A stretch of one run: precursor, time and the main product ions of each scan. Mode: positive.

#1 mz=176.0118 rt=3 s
<peaks>
    158.0121 = 25
    153.0065 = 42
    148.0273 = 69
    143.0214 = 25
    134.9946 = 33
    130.0149 = 55
    125.0093 = 464
    120.0294 = 23
    116.9814 = 348
    106.9949 = 762
    97.0078 = 999
    88.9783 = 36
    78.9892 = 253
    72.9754 = 33
    62.9836 = 50
    56.9411 = 11
</peaks>

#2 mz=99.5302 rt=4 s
<peaks>
    97.0077 = 999
    88.0195 = 66
    82.9844 = 62
    80.9673 = 48
    74.9655 = 26
    62.9110 = 32
    61.0072 = 72
    60.0235 = 599
    56.9408 = 348
</peaks>

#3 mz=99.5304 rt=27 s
<peaks>
    97.0080 = 999
    88.0202 = 46
    78.9896 = 116
    69.0157 = 34
    62.9096 = 64
    60.0238 = 749
    59.0285 = 135
    56.9405 = 222
    55.0304 = 42
</peaks>

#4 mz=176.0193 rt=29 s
<peaks>
    176.0227 = 29
    158.0121 = 26
    153.0066 = 38
    148.0271 = 68
    143.0215 = 23
    134.9946 = 30
    130.0150 = 49
    125.0092 = 456
    120.0292 = 23
    116.9814 = 344
    106.9949 = 736
    97.0078 = 999
    88.9782 = 33
    86.0138 = 10
    78.9892 = 255
    72.9751 = 35
    62.9835 = 45
</peaks>

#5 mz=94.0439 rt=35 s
<peaks>
    92.0413 = 18
    90.0361 = 23
    89.0369 = 110
    83.0323 = 38
    82.0076 = 70
    81.0269 = 160
    80.0273 = 999
    78.0246 = 20
    76.9994 = 146
    72.0162 = 87
    71.0167 = 537
    69.0133 = 39
    62.0047 = 55
    59.9778 = 20
    58.9759 = 206
    56.9410 = 12
</peaks>

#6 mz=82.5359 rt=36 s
<peaks>
    81.0269 = 129
    80.0277 = 999
    77.0000 = 101
    71.0167 = 299
    69.0131 = 55
    58.9762 = 63
</peaks>

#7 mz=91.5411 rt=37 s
<peaks>
    90.0361 = 11
    89.0369 = 116
    82.0075 = 67
    81.0267 = 90
    80.0273 = 999
    76.9994 = 38
    72.0161 = 36
    71.0168 = 459
    69.0132 = 23
    62.0047 = 36
    58.9759 = 53
</peaks>

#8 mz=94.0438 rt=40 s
<peaks>
    89.0368 = 510
    87.0386 = 47
    81.0259 = 131
    80.0271 = 999
    78.0239 = 45
    76.9994 = 234
    71.0165 = 333
    58.9761 = 363
    56.9411 = 13
</peaks>

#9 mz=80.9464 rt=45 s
<peaks>
    79.0134 = 356
    65.9774 = 102
    63.9801 = 999
    62.9719 = 29
    60.9904 = 96
    46.9606 = 107
</peaks>

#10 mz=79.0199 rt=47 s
<peaks>
    65.9774 = 40
    64.9839 = 16
    63.9802 = 999
    62.9715 = 28
    61.9992 = 59
    60.9906 = 116
    46.9606 = 100
</peaks>

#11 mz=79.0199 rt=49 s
<peaks>
    65.9774 = 39
    64.9835 = 16
    63.9801 = 999
    60.9905 = 105
    46.9605 = 81
</peaks>

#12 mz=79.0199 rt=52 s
<peaks>
    63.9801 = 999
    61.9993 = 66
    60.9906 = 102
    46.9606 = 83
</peaks>

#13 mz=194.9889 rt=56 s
<peaks>
    173.0012 = 321
    150.0226 = 330
    149.0172 = 289
    148.0281 = 207
    147.0398 = 184
    146.0387 = 999
    145.0064 = 139
    132.0108 = 157
    130.9892 = 135
    128.0260 = 558
    125.0093 = 897
    123.0209 = 239
    118.0402 = 314
    116.9713 = 375
    110.0123 = 526
    106.9951 = 550
    97.0077 = 429
    80.9383 = 272
</peaks>

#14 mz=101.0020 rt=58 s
<peaks>
    98.9857 = 120
    97.0073 = 638
    80.0277 = 196
    60.0237 = 999
    58.0418 = 241
</peaks>

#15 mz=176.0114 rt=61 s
<peaks>
    158.0119 = 29
    153.0064 = 61
    148.0270 = 107
    146.0384 = 31
    143.0214 = 45
    134.9948 = 36
    130.0151 = 61
    128.0259 = 22
    125.0092 = 573
    123.0194 = 21
    120.0289 = 33
    116.9814 = 412
    106.9949 = 831
    97.0078 = 999
    88.9782 = 35
    78.9891 = 208
    72.9753 = 33
    62.9837 = 39
</peaks>

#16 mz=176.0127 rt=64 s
<peaks>
    158.0117 = 33
    153.0064 = 45
    148.0273 = 109
    146.0385 = 29
    143.0214 = 46
    134.9946 = 41
    130.0154 = 65
    128.0263 = 18
    125.0090 = 572
    120.0294 = 29
    116.9814 = 423
    110.0127 = 23
    106.9949 = 896
    97.0078 = 999
    88.9781 = 40
    78.9892 = 232
    72.9752 = 38
    62.9837 = 35
</peaks>

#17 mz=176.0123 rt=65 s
<peaks>
    158.0119 = 32
    153.0059 = 55
    148.0270 = 94
    146.0384 = 26
    143.0213 = 44
    134.9944 = 38
    130.0150 = 61
    128.0259 = 18
    125.0090 = 564
    120.0292 = 31
    116.9813 = 417
    106.9948 = 870
    97.0077 = 999
    88.9783 = 37
    78.9891 = 198
    72.9752 = 34
    62.9837 = 42
    56.9414 = 18
</peaks>

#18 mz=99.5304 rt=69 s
<peaks>
    97.0078 = 999
    80.9672 = 62
    72.0693 = 59
    70.0515 = 34
    64.9697 = 39
    60.0236 = 630
    56.9408 = 130
    55.0282 = 244
</peaks>

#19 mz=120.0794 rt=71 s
<peaks>
    118.0399 = 34
    104.0596 = 58
    103.0561 = 999
    102.0145 = 75
    97.0289 = 77
    97.0077 = 839
    95.0482 = 24
    93.0684 = 171
    91.0520 = 151
    88.0197 = 64
    82.0069 = 23
    81.0106 = 27
    79.0134 = 957
    77.0295 = 45
    63.9800 = 118
    60.9903 = 59
    56.9410 = 35
    53.0111 = 54
</peaks>

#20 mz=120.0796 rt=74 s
<peaks>
    118.0917 = 24
    118.0408 = 36
    104.0590 = 60
    103.0562 = 720
    102.0140 = 73
    99.0037 = 21
    97.0077 = 999
    95.0182 = 22
    93.0688 = 125
    91.0518 = 133
    88.0197 = 90
    84.9545 = 24
    79.0133 = 890
    77.0292 = 35
    63.9799 = 125
    60.9904 = 45
    60.9662 = 25
    56.9410 = 92
</peaks>

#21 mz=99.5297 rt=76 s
<peaks>
    97.0074 = 999
    80.9654 = 61
    80.0169 = 42
    60.0237 = 474
    59.0277 = 205
    56.9407 = 178
    55.0283 = 103
</peaks>

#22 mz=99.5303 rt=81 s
<peaks>
    97.0078 = 999
    88.0199 = 34
    81.0117 = 46
    77.0501 = 33
    74.0492 = 28
    70.0514 = 36
    60.0234 = 336
    59.0273 = 270
    56.9416 = 70
    55.0286 = 84
</peaks>

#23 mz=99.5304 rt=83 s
<peaks>
    97.0078 = 999
    80.9668 = 126
    62.9104 = 87
    60.0237 = 330
    56.9413 = 162
</peaks>

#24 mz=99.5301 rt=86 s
<peaks>
    97.0078 = 999
    85.0242 = 45
    80.9673 = 125
    60.0240 = 445
    56.9406 = 81
    55.0288 = 145
</peaks>

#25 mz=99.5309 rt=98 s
<peaks>
    98.0110 = 37
    97.0085 = 999
    83.0147 = 37
    78.9898 = 67
    64.9381 = 37
    60.0238 = 287
    58.0072 = 68
    56.9402 = 58
    55.0278 = 70
</peaks>

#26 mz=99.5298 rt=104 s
<peaks>
    97.0077 = 999
    85.0247 = 32
    80.9845 = 72
    78.9917 = 48
    71.0360 = 94
    62.9709 = 70
    60.0232 = 334
    56.9408 = 179
    55.0288 = 112
</peaks>

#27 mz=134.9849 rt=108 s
<peaks>
    126.9760 = 34
    118.0396 = 34
    116.9712 = 65
    116.0053 = 26
    111.0267 = 25
    103.0523 = 69
    99.0042 = 31
    97.0074 = 74
    94.0446 = 110
    92.0416 = 97
    89.0367 = 336
    83.0328 = 73
    81.0269 = 78
    80.0272 = 682
    74.9653 = 39
    71.0169 = 202
    56.9411 = 999
    55.0288 = 27
</peaks>

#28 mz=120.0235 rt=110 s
<peaks>
    118.0924 = 22
    115.0227 = 32
    104.0119 = 10
    102.0149 = 92
    99.0137 = 14
    97.0283 = 125
    97.0077 = 999
    95.0185 = 12
    88.0198 = 103
    84.9552 = 19
    79.0132 = 190
    78.9895 = 52
    63.9801 = 24
    60.9663 = 30
    60.0228 = 17
    56.9409 = 78
</peaks>

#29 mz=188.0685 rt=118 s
<peaks>
    170.0685 = 157
    162.0164 = 108
    159.0152 = 169
    150.0226 = 282
    146.0688 = 908
    144.0895 = 402
    143.0820 = 217
    142.0732 = 108
    138.9991 = 999
    125.0088 = 447
    121.9725 = 135
    120.9858 = 188
    118.0707 = 741
    116.9719 = 130
    106.9946 = 187
    102.9719 = 163
    97.0082 = 110
    84.9549 = 919
</peaks>

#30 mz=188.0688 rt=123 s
<peaks>
    170.0691 = 175
    167.9866 = 109
    150.0227 = 262
    146.0687 = 938
    144.0892 = 282
    143.0805 = 213
    142.0736 = 116
    139.9911 = 181
    138.9996 = 984
    132.0107 = 119
    125.0093 = 352
    121.9721 = 135
    120.9867 = 140
    118.0705 = 913
    106.9950 = 145
    102.9724 = 102
    97.0078 = 113
    84.9549 = 999
</peaks>

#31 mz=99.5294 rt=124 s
<peaks>
    97.0076 = 999
    80.9679 = 93
    78.9883 = 81
    60.0231 = 301
    59.0268 = 242
    56.9407 = 213
</peaks>

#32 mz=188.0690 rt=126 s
<peaks>
    162.0165 = 191
    157.0119 = 141
    150.0232 = 335
    146.0685 = 557
    144.0898 = 241
    143.0803 = 173
    139.9903 = 141
    138.9995 = 892
    132.0113 = 120
    125.0088 = 385
    121.9714 = 205
    120.9865 = 187
    118.0704 = 506
    116.9713 = 141
    106.9950 = 175
    102.9724 = 119
    97.0073 = 167
    84.9546 = 999
</peaks>

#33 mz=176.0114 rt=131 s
<peaks>
    158.0122 = 26
    153.0065 = 43
    148.0274 = 73
    143.0218 = 29
    134.9943 = 31
    130.0150 = 50
    125.0091 = 461
    120.0295 = 22
    116.9814 = 323
    106.9949 = 733
    97.0078 = 999
    88.9782 = 31
    86.0133 = 11
    78.9892 = 247
    72.9750 = 35
    62.9837 = 51
    60.9665 = 10
</peaks>

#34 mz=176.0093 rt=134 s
<peaks>
    158.0118 = 25
    153.0063 = 44
    148.0273 = 73
    143.0214 = 25
    134.9945 = 31
    130.0149 = 47
    125.0091 = 451
    120.0294 = 22
    116.9814 = 353
    106.9949 = 730
    97.0077 = 999
    88.9783 = 29
    86.0137 = 11
    78.9892 = 244
    72.9749 = 31
    62.9836 = 58
    60.9664 = 13
    56.9412 = 14
</peaks>

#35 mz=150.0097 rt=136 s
<peaks>
    148.0270 = 66
    132.0108 = 109
    125.0089 = 85
    123.0199 = 56
    122.0253 = 515
    120.0291 = 126
    117.0187 = 75
    113.9682 = 104
    104.0111 = 133
    99.0040 = 311
    97.0077 = 999
    96.0094 = 175
    88.9782 = 70
    88.0100 = 139
    87.0001 = 140
    80.9859 = 119
    78.9893 = 156
    56.9411 = 135
</peaks>

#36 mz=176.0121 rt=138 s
<peaks>
    158.0119 = 24
    153.0066 = 45
    148.0275 = 83
    143.0220 = 26
    134.9944 = 38
    130.0149 = 57
    126.0126 = 10
    125.0091 = 478
    120.0295 = 23
    116.9814 = 384
    106.9949 = 837
    97.0078 = 999
    88.9783 = 38
    78.9892 = 255
    72.9750 = 35
    62.9838 = 49
</peaks>

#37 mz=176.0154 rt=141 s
<peaks>
    158.0116 = 30
    153.0066 = 44
    148.0274 = 76
    143.0217 = 29
    134.9943 = 38
    130.0150 = 57
    125.0092 = 501
    120.0296 = 20
    116.9812 = 387
    106.9947 = 815
    97.0077 = 999
    88.9781 = 32
    86.0134 = 13
    78.9892 = 254
    72.9750 = 45
    62.9838 = 52
    60.9662 = 12
    56.9409 = 13
</peaks>

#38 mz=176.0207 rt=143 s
<peaks>
    176.0223 = 33
    158.0116 = 28
    153.0063 = 46
    148.0274 = 74
    143.0216 = 26
    134.9945 = 35
    130.0152 = 47
    125.0091 = 472
    120.0299 = 23
    116.9813 = 362
    106.9948 = 799
    97.0078 = 999
    88.9781 = 34
    78.9892 = 250
    72.9752 = 37
    62.9836 = 56
    60.9662 = 17
    56.9414 = 17
</peaks>

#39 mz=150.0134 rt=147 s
<peaks>
    148.0268 = 56
    132.0109 = 74
    125.0090 = 95
    123.0206 = 75
    122.0254 = 440
    120.0296 = 98
    113.9682 = 100
    104.0111 = 129
    99.0041 = 228
    97.0078 = 999
    96.0092 = 168
    93.0191 = 57
    88.9782 = 100
    88.0101 = 165
    87.0002 = 127
    80.9859 = 121
    78.9892 = 165
    56.9411 = 134
</peaks>

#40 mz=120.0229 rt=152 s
<peaks>
    118.0916 = 38
    115.0229 = 29
    111.0274 = 20
    102.0145 = 90
    99.0039 = 20
    97.0287 = 152
    97.0077 = 999
    95.0180 = 19
    88.0199 = 109
    79.0132 = 98
    63.9801 = 32
    60.9665 = 12
    59.0510 = 29
    58.0424 = 18
    56.9411 = 109
</peaks>

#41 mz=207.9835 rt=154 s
<peaks>
    202.9877 = 170
    193.0037 = 78
    185.9778 = 54
    184.9780 = 999
    176.9901 = 59
    174.9938 = 669
    167.9862 = 62
    166.9677 = 167
    163.0262 = 76
    162.0161 = 218
    156.9829 = 280
    144.0048 = 112
    138.9991 = 751
    125.9929 = 164
    125.0089 = 55
    120.9863 = 129
    102.9724 = 109
    84.9548 = 860
</peaks>

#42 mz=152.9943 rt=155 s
<peaks>
    143.0213 = 24
    131.9812 = 39
    125.0089 = 273
    123.0198 = 23
    120.0293 = 27
    116.9812 = 51
    113.9679 = 56
    106.9950 = 182
    106.0184 = 25
    105.0176 = 22
    97.0286 = 65
    97.0078 = 999
    96.0095 = 82
    88.9785 = 24
    88.0200 = 32
    87.0007 = 61
    78.9891 = 207
    56.9411 = 115
</peaks>

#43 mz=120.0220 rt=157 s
<peaks>
    118.0407 = 25
    115.0229 = 37
    111.0268 = 12
    104.0102 = 18
    102.0149 = 100
    97.0284 = 125
    97.0079 = 999
    88.0200 = 89
    82.0076 = 14
    79.0130 = 119
    63.9799 = 22
    60.9665 = 33
    59.0502 = 19
    56.9409 = 85
</peaks>

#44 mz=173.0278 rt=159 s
<peaks>
    150.0228 = 406
    148.0275 = 170
    146.0383 = 67
    143.0215 = 54
    132.0109 = 203
    130.0151 = 91
    125.0090 = 642
    122.0252 = 370
    120.0291 = 64
    116.9814 = 254
    106.9948 = 569
    104.0108 = 145
    99.0038 = 207
    97.0078 = 999
    88.9778 = 55
    88.0102 = 124
    80.9859 = 74
    78.9890 = 219
</peaks>

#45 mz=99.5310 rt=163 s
<peaks>
    97.0078 = 999
    83.0808 = 47
    82.0575 = 41
    80.9670 = 66
    64.9391 = 40
    60.0233 = 355
    56.9408 = 102
</peaks>

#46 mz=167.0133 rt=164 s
<peaks>
    150.0231 = 999
    146.0381 = 419
    144.9691 = 257
    139.9900 = 248
    138.9990 = 642
    132.0108 = 438
    123.0205 = 223
    122.0253 = 714
    121.0057 = 221
    118.0404 = 181
    116.9712 = 799
    111.9991 = 330
    110.0125 = 186
    104.0113 = 254
    99.0041 = 280
    97.0077 = 181
    84.9548 = 756
    80.9382 = 282
</peaks>

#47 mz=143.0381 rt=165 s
<peaks>
    122.0259 = 18
    120.0293 = 75
    111.0432 = 22
    102.0149 = 38
    100.0340 = 24
    99.0043 = 36
    97.0289 = 411
    90.0175 = 16
    88.0199 = 999
    86.0180 = 12
    84.9550 = 22
    80.9864 = 12
    79.0102 = 256
    74.9656 = 13
    69.9995 = 93
    60.9874 = 33
    60.9663 = 22
    56.9411 = 580
</peaks>

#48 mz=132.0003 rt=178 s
<peaks>
    130.1658 = 39
    126.9757 = 224
    122.9701 = 98
    113.9678 = 433
    108.9621 = 179
    106.0368 = 75
    105.0173 = 216
    100.0355 = 38
    99.0140 = 53
    97.0286 = 879
    96.0094 = 776
    90.9453 = 135
    88.0201 = 454
    87.0002 = 503
    79.0101 = 48
    77.9906 = 82
    72.9254 = 142
    56.9411 = 999
</peaks>

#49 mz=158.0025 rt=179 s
<peaks>
    138.9995 = 858
    134.0197 = 158
    131.9810 = 81
    130.9896 = 141
    126.9753 = 68
    125.0086 = 316
    120.9867 = 150
    116.0061 = 85
    113.0399 = 121
    108.9619 = 95
    106.9950 = 139
    102.9721 = 123
    97.9912 = 135
    97.0073 = 351
    84.9548 = 762
    79.0131 = 75
    58.0424 = 273
    56.9411 = 999
</peaks>

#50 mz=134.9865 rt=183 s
<peaks>
    134.9850 = 47
    126.9748 = 30
    120.0322 = 28
    116.9716 = 97
    111.0007 = 40
    103.0527 = 36
    97.0079 = 51
    94.0442 = 100
    92.0418 = 96
    90.0365 = 47
    89.0367 = 264
    81.0264 = 86
    80.0272 = 802
    74.9655 = 81
    71.0164 = 180
    60.9384 = 34
    56.9413 = 999
    44.9971 = 29
</peaks>

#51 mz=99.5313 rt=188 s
<peaks>
    97.0077 = 999
    80.9659 = 99
    60.0237 = 282
    56.9419 = 334
    55.0293 = 60
</peaks>

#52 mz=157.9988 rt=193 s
<peaks>
    138.9998 = 927
    134.0207 = 88
    130.9891 = 141
    126.9758 = 85
    125.0093 = 255
    120.9866 = 107
    116.9820 = 53
    113.0408 = 77
    108.9619 = 89
    106.9955 = 85
    102.9724 = 107
    97.9926 = 106
    97.0079 = 340
    84.9550 = 859
    79.0135 = 49
    74.9649 = 54
    58.0423 = 240
    56.9411 = 999
</peaks>

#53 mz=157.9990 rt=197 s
<peaks>
    138.9991 = 791
    134.0201 = 105
    130.9884 = 78
    125.0086 = 304
    120.9868 = 120
    116.9715 = 85
    116.0084 = 83
    113.0399 = 110
    108.9620 = 66
    106.9951 = 121
    105.0407 = 62
    102.9723 = 134
    97.9925 = 149
    97.0081 = 317
    84.9548 = 681
    74.9650 = 85
    58.0427 = 283
    56.9411 = 999
</peaks>

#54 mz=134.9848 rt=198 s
<peaks>
    134.9847 = 25
    120.0287 = 22
    118.0405 = 57
    116.9707 = 101
    99.0451 = 20
    98.9560 = 27
    97.9930 = 27
    97.0081 = 55
    95.0181 = 47
    94.0444 = 103
    92.0416 = 65
    89.0368 = 248
    81.0266 = 135
    80.0270 = 534
    74.9659 = 58
    72.0158 = 53
    71.0163 = 162
    56.9411 = 999
</peaks>

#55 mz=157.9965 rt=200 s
<peaks>
    138.9996 = 752
    134.0194 = 78
    130.9894 = 97
    126.9755 = 76
    125.0097 = 203
    122.0478 = 79
    120.9874 = 157
    116.9720 = 88
    113.0410 = 80
    108.9621 = 95
    106.9949 = 127
    102.9721 = 103
    97.9693 = 113
    97.0079 = 330
    84.9548 = 686
    80.9378 = 73
    58.0424 = 321
    56.9411 = 999
</peaks>

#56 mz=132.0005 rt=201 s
<peaks>
    126.9754 = 107
    113.9682 = 287
    108.9619 = 157
    106.0361 = 52
    105.0167 = 177
    104.0390 = 33
    100.0348 = 27
    99.0150 = 50
    97.0289 = 616
    96.0094 = 908
    92.9848 = 29
    90.9461 = 51
    88.0201 = 393
    87.0005 = 491
    79.0099 = 103
    72.9262 = 44
    68.9797 = 30
    56.9412 = 999
</peaks>

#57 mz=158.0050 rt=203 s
<peaks>
    138.9999 = 770
    134.0208 = 109
    131.9808 = 57
    130.9892 = 112
    126.9756 = 62
    125.0093 = 178
    120.9875 = 175
    116.0070 = 48
    113.0418 = 54
    106.9949 = 128
    102.9720 = 121
    97.9921 = 67
    97.0079 = 230
    84.9547 = 789
    79.0130 = 56
    74.9636 = 50
    58.0426 = 208
    56.9411 = 999
</peaks>

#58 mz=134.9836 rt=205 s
<peaks>
    122.0245 = 20
    120.0292 = 20
    116.9707 = 64
    111.0007 = 40
    103.0521 = 69
    97.0069 = 45
    94.0438 = 72
    92.9834 = 69
    90.0349 = 47
    89.0367 = 387
    87.0390 = 18
    83.0317 = 77
    81.0267 = 81
    80.0272 = 563
    74.9656 = 29
    71.0162 = 274
    60.0234 = 30
    56.9411 = 999
</peaks>

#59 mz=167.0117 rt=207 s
<peaks>
    150.0223 = 981
    146.0382 = 530
    144.9696 = 337
    139.9903 = 467
    138.9992 = 939
    132.0110 = 407
    122.0247 = 991
    120.9862 = 260
    118.0400 = 289
    116.9712 = 869
    111.9989 = 240
    110.0124 = 245
    104.0110 = 260
    99.0034 = 455
    97.0071 = 329
    88.0102 = 267
    84.9550 = 999
    80.9385 = 413
</peaks>

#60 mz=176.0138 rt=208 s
<peaks>
    158.0123 = 30
    153.0067 = 45
    148.0276 = 73
    143.0220 = 25
    134.9943 = 35
    130.0152 = 56
    125.0093 = 480
    120.0295 = 22
    116.9814 = 362
    107.9988 = 10
    106.9950 = 779
    97.0078 = 999
    88.9785 = 34
    78.9893 = 257
    72.9752 = 39
    62.9837 = 49
    60.9664 = 12
    56.9410 = 13
</peaks>

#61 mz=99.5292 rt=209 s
<peaks>
    97.0077 = 999
    78.9889 = 97
    62.9109 = 52
    60.0237 = 278
    59.0277 = 224
    56.9418 = 159
    55.0289 = 80
</peaks>

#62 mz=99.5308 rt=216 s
<peaks>
    98.0306 = 33
    97.0078 = 999
    78.9888 = 53
    69.0197 = 29
    60.0234 = 276
    59.0275 = 66
    56.9414 = 219
</peaks>

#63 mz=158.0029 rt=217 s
<peaks>
    138.9999 = 733
    134.0201 = 174
    130.9888 = 124
    126.9773 = 74
    125.0097 = 192
    123.1219 = 52
    120.9864 = 150
    116.9805 = 68
    116.0084 = 57
    113.0404 = 91
    106.9948 = 115
    102.9730 = 114
    97.9922 = 85
    97.0081 = 231
    84.9548 = 763
    74.9655 = 73
    58.0425 = 187
    56.9411 = 999
</peaks>

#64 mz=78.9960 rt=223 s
<peaks>
    63.9797 = 999
    60.9912 = 106
    44.9429 = 46
</peaks>

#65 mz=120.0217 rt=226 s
<peaks>
    118.0914 = 22
    115.0231 = 26
    104.0113 = 12
    102.0148 = 87
    99.0043 = 13
    97.0287 = 123
    97.0077 = 999
    88.0198 = 72
    79.0127 = 69
    63.9801 = 11
    60.9668 = 26
    59.0513 = 15
    56.9411 = 76
</peaks>

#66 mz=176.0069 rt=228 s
<peaks>
    158.0117 = 24
    153.0063 = 45
    148.0271 = 78
    143.0220 = 30
    134.9946 = 39
    130.0151 = 59
    125.0092 = 513
    120.0292 = 23
    116.9815 = 399
    106.9949 = 828
    97.0078 = 999
    88.9785 = 38
    86.0140 = 11
    78.9892 = 251
    72.9751 = 38
    62.9838 = 48
    56.9411 = 19
</peaks>

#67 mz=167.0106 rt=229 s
<peaks>
    150.0228 = 999
    148.0266 = 135
    146.0381 = 439
    144.9699 = 262
    139.9902 = 307
    138.9992 = 975
    132.0114 = 409
    128.0260 = 140
    122.0251 = 762
    121.0058 = 147
    118.0399 = 160
    116.9712 = 800
    111.9996 = 145
    99.0043 = 333
    97.0076 = 271
    88.0104 = 288
    84.9546 = 870
    80.9379 = 321
</peaks>

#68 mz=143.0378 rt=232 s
<peaks>
    122.0254 = 21
    120.0298 = 71
    116.9718 = 12
    111.0435 = 15
    102.0147 = 40
    100.0340 = 26
    99.0046 = 40
    97.0289 = 442
    91.0255 = 16
    88.0200 = 999
    84.9548 = 16
    80.9860 = 16
    79.0103 = 310
    74.9653 = 21
    69.9997 = 101
    60.9875 = 31
    60.9663 = 26
    56.9411 = 645
</peaks>

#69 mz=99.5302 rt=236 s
<peaks>
    97.0077 = 999
    86.0179 = 30
    80.9868 = 37
    78.9892 = 101
    70.0519 = 26
    64.9380 = 31
    60.0239 = 225
    56.9414 = 272
    44.9975 = 32
</peaks>

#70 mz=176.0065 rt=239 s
<peaks>
    158.0117 = 27
    153.0065 = 42
    148.0275 = 74
    143.0216 = 26
    134.9943 = 29
    130.0151 = 46
    125.0092 = 468
    120.0297 = 20
    116.9813 = 361
    106.9948 = 772
    97.0078 = 999
    88.9781 = 28
    86.0136 = 12
    78.9892 = 261
    72.9751 = 32
    62.9837 = 50
    56.9411 = 18
</peaks>

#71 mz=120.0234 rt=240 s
<peaks>
    118.0914 = 31
    115.0234 = 15
    102.0149 = 62
    97.0285 = 95
    97.0075 = 999
    88.0198 = 98
    79.0133 = 88
    63.9807 = 13
    60.9662 = 35
    59.0507 = 23
    56.9411 = 52
</peaks>

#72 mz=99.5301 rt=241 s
<peaks>
    97.0082 = 999
    80.9672 = 133
    74.0494 = 27
    59.0279 = 277
    56.9411 = 155
</peaks>

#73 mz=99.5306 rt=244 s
<peaks>
    97.0075 = 999
    80.9858 = 72
    70.0514 = 45
    67.0253 = 35
    60.0232 = 520
    59.0273 = 159
    58.0426 = 83
    56.9408 = 248
    55.0289 = 144
</peaks>

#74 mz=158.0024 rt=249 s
<peaks>
    138.9993 = 370
    134.0202 = 87
    130.9890 = 83
    125.0084 = 162
    123.1229 = 62
    122.0466 = 66
    120.9871 = 71
    116.9813 = 45
    116.0067 = 64
    113.0406 = 53
    106.9945 = 103
    102.9727 = 61
    97.9927 = 61
    97.0081 = 243
    84.9547 = 412
    80.9377 = 36
    58.0426 = 211
    56.9412 = 999
</peaks>

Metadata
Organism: Taonia atomaria
MS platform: LCMS-qTOF
Preparation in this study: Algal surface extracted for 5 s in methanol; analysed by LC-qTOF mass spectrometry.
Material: algal surface extract
Extract: methanol, 5 s surface dip
Title: Taonia atomaria EMPREINTES project
Keywords: Seaweed Surface Metabolomics
